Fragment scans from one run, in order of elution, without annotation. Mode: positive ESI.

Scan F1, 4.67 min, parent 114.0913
85.0643	106
102.0265	138
114.0932	999

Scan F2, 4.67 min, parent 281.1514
127.1123	385
157.0582	378
182.0736	493
197.0617	331
198.9836	283
201.0754	432
211.0717	283
212.9035	459
239.0992	425
263.0866	331
263.2382	290
264.1873	385
279.1502	290
281.1504	999

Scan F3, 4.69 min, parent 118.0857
93.6689	411
118.0852	999

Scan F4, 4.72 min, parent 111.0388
74.9738	762
87.0030	999
88.0194	475
91.1142	225
97.0270	762
99.0129	787
100.0312	961
106.0205	687

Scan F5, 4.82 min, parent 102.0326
84.9634	534
88.0225	999
97.0251	472

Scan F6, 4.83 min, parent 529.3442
92.0464	291
133.0852	296
142.0910	344
146.0952	315
171.0934	325
177.1087	268
199.1266	277
302.1686	363
306.8587	315
413.7431	311
425.2206	268
433.1277	382
519.5126	272
529.3483	999

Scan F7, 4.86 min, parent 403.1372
140.1169	437
140.9040	407
210.1511	385
211.0188	400
254.2498	437
257.8954	659
295.0100	444
300.0609	414
373.0914	999
374.0909	607
387.2078	422
396.2296	548
401.2671	400
403.1431	859

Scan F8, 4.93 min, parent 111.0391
81.5230	586
87.5036	143
90.5270	511
99.0090	556
99.5326	999
99.5696	165
100.6158	143
102.3420	98

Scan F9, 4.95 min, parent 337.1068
99.0446	468
105.0668	428
125.0342	380
131.0762	587
206.1159	404
238.1565	317
239.0901	270
261.1910	579
302.2068	396
308.9064	507
317.2922	516
320.1848	428
335.2207	404
337.1079	999

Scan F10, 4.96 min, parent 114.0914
74.9154	107
114.0919	999

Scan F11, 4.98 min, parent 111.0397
90.5231	304
98.5111	999
98.7342	166
99.0149	65
99.2504	109
100.5340	51

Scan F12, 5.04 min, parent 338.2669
119.0849	398
120.9513	283
163.1097	265
238.9395	521
245.1529	327
246.2061	292
275.1723	637
293.0194	424
295.8917	265
298.1152	433
298.9533	380
321.3099	477
336.2683	336
338.2703	999

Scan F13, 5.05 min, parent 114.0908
114.0563	261
114.0920	999
114.5323	43

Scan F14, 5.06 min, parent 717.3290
102.0647	333
168.0389	303
173.1356	288
185.1310	278
282.1945	318
315.1607	272
317.1862	383
357.0603	278
393.2123	353
538.3213	313
578.3171	282
659.4031	272
714.2366	313
717.3333	999

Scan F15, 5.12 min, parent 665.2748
147.1110	373
149.0924	326
227.1263	333
229.1682	486
259.1772	486
307.1967	346
334.2044	426
339.1286	333
558.3746	346
628.3019	340
629.4236	346
646.3283	333
663.2574	360
665.2794	999

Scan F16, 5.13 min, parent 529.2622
127.0742	107
137.0536	85
138.0959	118
193.1604	79
201.0698	88
205.0812	94
211.1119	90
293.0637	80
293.1896	85
377.1426	87
377.4631	96
509.3244	83
510.0007	112
529.2634	999

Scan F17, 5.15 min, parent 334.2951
87.0467	220
92.0465	132
106.0349	188
120.0783	151
191.1515	191
191.9136	193
261.0400	146
280.2641	146
281.2468	159
295.9019	154
299.2798	138
303.1752	151
316.2808	323
334.2957	999

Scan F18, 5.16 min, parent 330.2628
105.0668	469
149.0600	999
149.0803	566
150.0649	548
197.1483	371
235.1686	469
247.1427	460
250.9922	407
252.2062	504
262.9191	398
279.2201	407
293.2058	371
311.1852	513
311.2694	389

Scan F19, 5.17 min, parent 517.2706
167.1047	578
173.0754	458
220.1610	532
244.1112	568
245.0657	458
300.1712	477
301.1640	586
398.0996	550
441.2875	495
453.4177	541
465.3135	458
470.2063	467
515.2686	522
517.2780	999

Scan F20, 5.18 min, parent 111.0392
74.9750	732
79.0194	825
87.0022	848
88.0083	732
88.0241	801
88.0792	116
96.0096	767
97.0290	685
97.0898	139
99.0142	999
100.0125	593
100.0264	801
101.0170	418
107.0260	801

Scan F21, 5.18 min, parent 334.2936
127.1145	211
149.0592	336
151.0944	242
182.1166	237
219.1357	273
241.0367	211
252.8791	211
265.1188	282
280.2675	318
305.1236	273
316.2823	211
317.2925	206
319.2961	255
334.2960	999

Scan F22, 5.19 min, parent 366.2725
99.0446	398
110.0715	432
111.0844	364
120.0870	567
123.0945	466
205.0812	398
240.9040	525
282.1276	559
327.0725	339
347.2194	483
348.1127	440
349.2560	533
349.2894	390
366.2675	999

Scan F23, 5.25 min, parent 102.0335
97.0277	999
98.0263	710

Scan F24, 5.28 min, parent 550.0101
99.0407	621
107.0506	553
115.9579	562
117.0716	611
161.1127	592
175.1503	582
237.1544	708
381.1683	524
392.2154	524
473.2416	999
475.3197	592
489.3120	553
506.2365	611
547.3495	980

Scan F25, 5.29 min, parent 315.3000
80.9031	229
97.9949	266
149.0583	462
163.0767	275
203.0139	296
227.0784	221
247.1302	258
254.2484	828
279.2334	300
280.2675	233
286.2127	250
296.1345	225
313.1979	279
315.2964	999

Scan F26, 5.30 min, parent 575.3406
133.0868	663
227.1281	826
227.1683	500
235.1077	636
240.0316	527
245.1435	772
277.1785	745
387.2351	999
388.2414	799
529.1724	563
555.3723	599
557.3320	618
558.3278	563
573.2606	590

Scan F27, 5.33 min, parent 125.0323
86.9059	81
97.0076	850
107.0658	999
125.0298	810

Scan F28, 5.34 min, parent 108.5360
85.4185	460
86.8855	321
95.0129	372
98.5120	999

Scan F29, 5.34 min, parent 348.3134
82.9453	333
108.0898	314
129.0652	314
147.1183	364
203.1277	462
207.1018	327
217.1655	296
301.1572	302
306.1524	314
317.1967	382
318.1675	364
330.3489	290
331.1913	462
348.3119	999

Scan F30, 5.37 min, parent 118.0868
116.9662	218
118.0329	213
118.0858	999
118.1474	55

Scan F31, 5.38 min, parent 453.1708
123.0857	320
132.9905	325
140.0676	308
167.0997	297
184.1154	331
218.9210	314
240.1395	303
268.2712	337
296.1483	297
306.2220	360
324.2350	371
418.2563	325
427.4005	337
453.1738	999

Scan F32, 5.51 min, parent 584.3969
109.0613	97
118.0825	106
123.0812	111
222.1475	116
284.1882	999
284.2417	115
285.1913	215
286.1991	111
301.2158	90
381.2186	90
413.7593	92
444.2154	97
529.3184	167
576.2770	99

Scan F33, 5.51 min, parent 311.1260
76.8967	166
85.1028	259
107.0897	159
142.9355	283
163.1376	235
176.1145	194
177.1581	152
239.1268	194
268.2619	335
294.2149	166
295.1875	131
308.7630	121
309.2138	121
311.1254	999

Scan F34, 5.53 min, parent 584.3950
155.1062	137
215.1418	155
232.1390	137
259.1580	135
266.1815	146
284.1890	999
285.1895	250
285.2247	146
286.1806	212
301.2135	323
341.1283	139
355.9753	159
464.2077	139
509.3050	139

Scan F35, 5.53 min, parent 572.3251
120.9557	371
122.9534	151
171.1002	139
198.0677	134
227.1167	144
263.1609	156
289.1434	999
291.1337	141
299.1595	144
308.6653	149
315.2311	139
368.2314	137
394.7234	182
557.3391	158

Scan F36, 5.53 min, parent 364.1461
113.9607	431
154.9318	650
172.9390	339
208.9683	328
244.1702	311
245.0719	344
285.9436	328
329.2549	355
341.1255	622
341.2149	366
342.1262	322
343.1123	317
343.1591	339
359.1413	999

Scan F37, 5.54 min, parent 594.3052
109.0634	88
118.0804	75
188.1237	76
252.7906	73
273.1347	80
289.1461	75
311.1281	999
312.1321	103
313.1168	117
329.1377	164
335.2300	94
415.2975	87
543.3741	98
592.3895	104

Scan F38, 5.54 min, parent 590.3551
120.9570	311
171.1038	91
213.9753	93
289.1435	999
289.1846	86
290.1496	100
291.1439	130
306.1718	194
311.1275	134
323.1404	89
329.1407	103
341.1289	138
361.1814	89
507.8569	99

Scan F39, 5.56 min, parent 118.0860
99.9509	219
118.0849	999

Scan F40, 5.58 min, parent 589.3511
120.9571	253
190.9543	159
208.9714	173
209.1601	232
209.1841	162
289.1411	999
290.1443	165
306.1622	159
338.1119	165
354.1775	173
359.1331	276
410.2734	156
570.4227	185
587.3205	173

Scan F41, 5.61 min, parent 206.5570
105.0334	999
106.0403	515
121.0629	293
150.9870	213
165.0809	249
179.0154	186
195.0461	666
197.0122	173
204.0493	280

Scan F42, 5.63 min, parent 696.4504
155.1138	81
158.0448	159
163.0040	82
183.1726	461
183.2030	112
184.1763	105
196.9783	97
323.1886	109
334.9674	84
340.2155	999
341.2223	204
342.2139	85
519.1571	85
683.3154	127

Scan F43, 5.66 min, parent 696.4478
121.1045	82
158.0526	164
183.1761	353
221.1712	77
291.1884	91
323.1875	97
339.2095	90
340.2140	999
341.2210	426
342.2105	106
345.1853	85
355.2884	102
437.1800	78
694.4947	77

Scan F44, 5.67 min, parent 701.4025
163.0037	407
239.1350	191
282.8362	150
336.9948	195
340.2167	175
345.1711	999
346.1772	216
379.1467	323
380.1433	166
397.1528	193
683.3149	362
684.3090	173
687.2733	146
699.4069	228

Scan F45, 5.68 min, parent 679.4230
117.0996	198
183.1728	273
208.1417	175
239.1487	187
340.2132	999
340.2721	207
341.2225	233
354.2947	212
367.1482	393
368.2050	270
372.4361	244
379.1421	207
381.2307	212
382.1629	190

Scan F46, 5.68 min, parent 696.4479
140.0630	178
158.0481	273
165.1243	195
183.1753	548
253.1386	178
260.1256	184
337.1038	178
340.2148	999
345.1668	279
352.9739	230
359.1332	281
385.2353	204
397.1517	230
501.1552	244

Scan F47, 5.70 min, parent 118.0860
118.0876	999
118.1100	411

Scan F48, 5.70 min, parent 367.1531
163.0768	157
166.9713	130
183.1753	109
185.1798	119
229.1202	111
239.0503	141
287.1553	114
306.2813	119
316.8358	166
322.1552	225
326.9182	114
331.1987	119
365.2128	152
367.1507	999

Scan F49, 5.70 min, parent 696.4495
157.0883	330
183.1731	362
184.1775	324
228.9698	346
263.1675	421
265.1676	356
340.2114	999
341.2192	319
367.1607	513
424.8933	416
426.1727	367
449.3086	378
527.0712	351
659.4135	340

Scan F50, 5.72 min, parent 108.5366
87.0004	330
97.5123	360
98.5123	999

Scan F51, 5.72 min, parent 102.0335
79.0184	306
88.0213	999
91.0251	301
97.0280	564

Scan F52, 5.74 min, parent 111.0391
78.9199	921
87.0097	999
88.0232	934
93.0697	818
97.0271	169
99.0110	882
100.0363	960

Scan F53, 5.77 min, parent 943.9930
167.1075	405
197.0871	426
224.1196	349
302.1760	370
311.1294	433
370.8879	363
374.3338	901
381.1454	377
605.2719	363
715.3267	356
786.8410	384
903.8017	391
942.2299	370
943.9858	999

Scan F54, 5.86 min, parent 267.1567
125.1321	361
137.1305	205
160.0950	262
202.1341	295
250.9704	390
251.2003	152
267.1582	999

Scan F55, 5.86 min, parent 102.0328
79.0187	999
88.0230	984

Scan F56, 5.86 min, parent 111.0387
79.0153	911
87.0075	594
88.0262	961
96.0038	658
97.0270	948
98.0796	999
99.0120	809
109.0323	860

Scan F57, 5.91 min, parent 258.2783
78.0622	194
111.0782	276
111.1138	207
165.0988	215
180.1449	237
200.1408	142
201.1884	215
207.1162	52
219.1888	142
240.1858	146
240.2628	73
255.0844	224
258.2756	999

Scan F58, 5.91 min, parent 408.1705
175.0137	276
233.1459	316
261.1815	356
262.1720	276
270.1730	276
288.1956	427
303.1600	507
303.1893	291
305.1971	512
306.1978	271
367.1489	934
375.9933	351
385.1550	999
385.6568	301

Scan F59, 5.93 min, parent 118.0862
116.5152	163
118.0871	999

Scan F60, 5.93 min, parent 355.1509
139.0719	179
142.9371	519
160.9513	276
169.2110	301
194.1232	189
213.1475	209
253.1102	213
265.1514	223
335.2158	310
336.1956	184
339.2131	238
353.1233	179
353.1756	306
355.1527	999

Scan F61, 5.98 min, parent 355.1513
82.0749	231
110.1039	218
142.9384	252
195.0992	214
196.1252	319
239.1638	260
244.0615	218
303.9267	269
325.1698	231
327.1839	231
331.2092	214
345.6726	256
353.1902	218
355.1501	999

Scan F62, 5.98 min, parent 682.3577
125.0786	276
165.0935	320
181.1226	276
209.1925	281
227.1994	281
335.2154	320
355.1532	999
356.1469	306
357.1478	286
421.3271	281
505.8116	320
614.3480	281
666.4391	388
679.4133	306

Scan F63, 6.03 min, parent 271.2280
83.0846	653
85.0645	425
97.1017	564
113.1010	554
125.1301	603
127.0790	712
136.1292	564
154.1276	594
165.1245	594
191.1794	435
217.1972	534
235.2046	534
236.2099	999
255.1609	683

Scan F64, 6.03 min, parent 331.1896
85.0663	444
149.0593	580
170.1953	384
181.1578	410
191.1766	452
209.0694	726
253.2149	418
255.2245	410
289.1636	367
290.9445	572
295.1985	580
313.1786	495
313.2935	487
331.1929	999

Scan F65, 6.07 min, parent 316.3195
95.0847	213
149.0555	295
151.1507	213
197.1289	241
254.2881	245
269.3045	223
279.2303	268
280.3010	227
297.9712	232
298.3076	999
298.3625	254
299.3089	381
314.2545	281
316.3172	958

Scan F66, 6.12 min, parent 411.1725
107.0816	327
142.0937	350
225.1561	440
243.1661	318
259.1557	368
261.1431	300
261.1741	513
275.9580	372
305.2074	322
329.1953	436
331.2166	300
349.2331	363
393.1662	386
411.1718	999

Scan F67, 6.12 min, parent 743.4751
107.0707	486
119.0807	257
169.1025	236
177.1108	240
271.0757	230
275.2572	324
292.2817	550
372.2417	999
399.1770	435
400.1782	381
400.2177	240
607.3524	253
667.4073	338
741.3333	310

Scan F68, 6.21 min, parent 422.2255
322.3092	72
341.2648	999
342.2689	185
343.2724	57

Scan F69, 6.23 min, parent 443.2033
107.0734	70
142.9395	115
165.0017	61
193.0556	58
195.1223	70
349.1301	89
362.7818	56
363.3110	584
364.3166	147
383.0923	56
383.1779	61
420.1900	61
434.3042	67
443.2038	999

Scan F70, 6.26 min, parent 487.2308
97.0664	118
111.0783	118
142.9410	105
165.0937	160
213.2202	107
249.1472	156
287.1555	147
293.1151	114
313.2717	169
407.3045	120
417.5130	140
484.2118	125
485.1834	112
487.2305	999

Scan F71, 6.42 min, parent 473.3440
109.0988	302
113.9651	356
125.0966	378
129.0518	297
137.0328	335
201.1687	324
319.1721	356
329.1759	330
338.8545	340
355.1660	297
444.6729	324
451.2408	486
471.3505	302
473.3417	999

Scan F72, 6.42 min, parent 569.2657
251.0775	410
261.1695	234
262.1785	210
287.1906	390
337.3193	207
419.2533	210
446.2925	256
487.3676	302
489.3111	387
489.3829	210
490.3187	210
525.7533	237
549.3753	234
569.2664	999

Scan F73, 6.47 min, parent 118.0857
113.9630	163
118.0865	999

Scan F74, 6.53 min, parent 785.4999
133.0834	831
177.1117	802
267.1331	430
305.1622	387
345.9799	372
459.2532	401
597.0056	387
628.4423	372
683.3964	635
687.4475	401
688.5192	999
689.5300	525
703.5455	430
783.4877	408

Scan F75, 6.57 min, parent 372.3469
147.1136	620
155.1187	652
201.1461	431
231.1801	410
257.0918	505
258.1415	652
268.2681	473
283.2659	799
284.2656	568
287.0779	505
310.3269	736
335.2595	999
351.9102	410
370.3290	484

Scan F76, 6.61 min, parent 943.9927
173.1331	445
196.0725	341
222.8625	317
226.9558	341
265.1385	402
385.1964	305
450.3791	329
619.9244	323
653.4393	311
687.1691	378
751.3989	311
812.8486	323
918.3346	329
943.9846	999

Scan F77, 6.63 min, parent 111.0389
74.9740	952
87.0042	999
96.0049	937

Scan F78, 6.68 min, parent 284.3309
91.8597	121
93.0678	137
109.1008	102
111.0803	100
138.1333	84
143.1072	135
177.1635	105
179.1430	116
185.1824	128
192.1588	114
223.1681	102
238.0523	81
265.2516	95
284.3294	999

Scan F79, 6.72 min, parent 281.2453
85.0975	517
97.1017	421
111.1160	210
115.0735	333
125.1322	456
127.1685	491
139.1095	543
167.1410	237
183.1297	710
213.1854	333
216.1826	456
216.9755	412
263.2323	324
281.2454	999

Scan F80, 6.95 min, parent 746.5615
117.1039	291
133.0848	421
135.0988	256
177.1116	482
183.2082	348
221.1432	287
325.2698	825
408.2785	274
427.2321	291
541.3652	265
657.9643	248
743.4946	339
744.0599	287
746.5533	999

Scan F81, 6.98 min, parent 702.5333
131.0694	284
133.0856	457
171.1195	261
177.1116	227
184.0722	284
254.1675	254
267.1458	261
295.7037	250
336.8701	273
349.2933	265
361.9792	234
399.2429	246
587.4360	242
702.5357	999

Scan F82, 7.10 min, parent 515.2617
168.1061	64
197.0760	61
253.1388	75
395.3099	71
399.3148	61
414.2374	72
435.3799	100
436.3189	63
436.3882	75
453.3337	62
503.3073	76
513.3479	74
513.4320	67
515.2611	999

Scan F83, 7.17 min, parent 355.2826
80.9479	199
109.0988	219
121.0739	222
132.9654	186
137.1306	212
195.0356	279
219.2154	289
243.1465	209
258.1065	206
275.2155	189
291.1952	193
337.2354	345
348.2095	196
355.2788	999

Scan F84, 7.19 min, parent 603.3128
123.1189	74
164.1015	73
207.7863	65
236.1515	61
355.2896	73
375.3075	60
455.3420	69
483.3655	89
484.3634	108
523.3627	71
524.3529	66
566.3470	61
601.3845	63
603.3162	999

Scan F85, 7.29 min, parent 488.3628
121.1045	172
207.1305	197
213.1185	201
272.1667	179
287.2126	201
317.1792	172
335.2486	176
341.2667	197
391.3266	190
438.7859	183
449.3424	229
453.2362	208
485.2752	218
488.3647	999

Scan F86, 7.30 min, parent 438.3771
81.0714	123
133.0859	388
151.0995	174
177.1346	131
191.0061	131
195.1264	133
239.1492	443
258.9056	125
323.2553	135
393.2285	129
409.3883	133
421.3515	999
422.3546	433
438.3756	251

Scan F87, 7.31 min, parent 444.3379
147.1136	190
151.0677	228
171.1379	213
191.1765	228
227.0218	194
233.2250	266
326.3148	190
332.1620	167
377.2634	262
378.2790	175
383.7698	198
437.8579	186
442.2283	186
444.3378	999

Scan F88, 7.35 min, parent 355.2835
95.0828	401
149.1339	381
151.1459	387
165.1627	401
193.1607	374
219.1419	387
247.2306	381
263.2348	646
271.0038	517
288.9234	394
313.8812	448
338.3453	367
338.3937	442
353.2664	999

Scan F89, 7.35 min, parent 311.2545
119.9565	666
161.0195	515
181.0132	545
201.1941	676
245.2186	596
253.1673	696
254.1361	414
255.7295	404
265.8577	504
268.2585	363
277.2111	504
293.1866	555
309.1235	596
311.2508	999

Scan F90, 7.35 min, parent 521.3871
133.0854	548
146.0931	999
177.1117	770
187.1491	511
193.7856	562
265.1321	555
329.3095	577
358.2787	533
360.0872	518
481.2549	637
500.7817	533
512.8803	562
513.3817	710
521.3891	548

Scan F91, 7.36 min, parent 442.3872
91.8731	606
107.0837	542
109.1000	542
139.1071	531
153.1247	659
277.1283	627
309.0362	574
325.3317	553
362.9447	510
386.2350	521
399.1996	563
407.1972	531
424.1849	691
442.3848	999

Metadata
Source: Homo sapiens
Acquired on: maXis
Treatment: personal products resumed
Clinical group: healthy
Method: C18 positive ESI, maXis Q-TOF
Time: week 8.5
Material: skin swab, Face
Dataset: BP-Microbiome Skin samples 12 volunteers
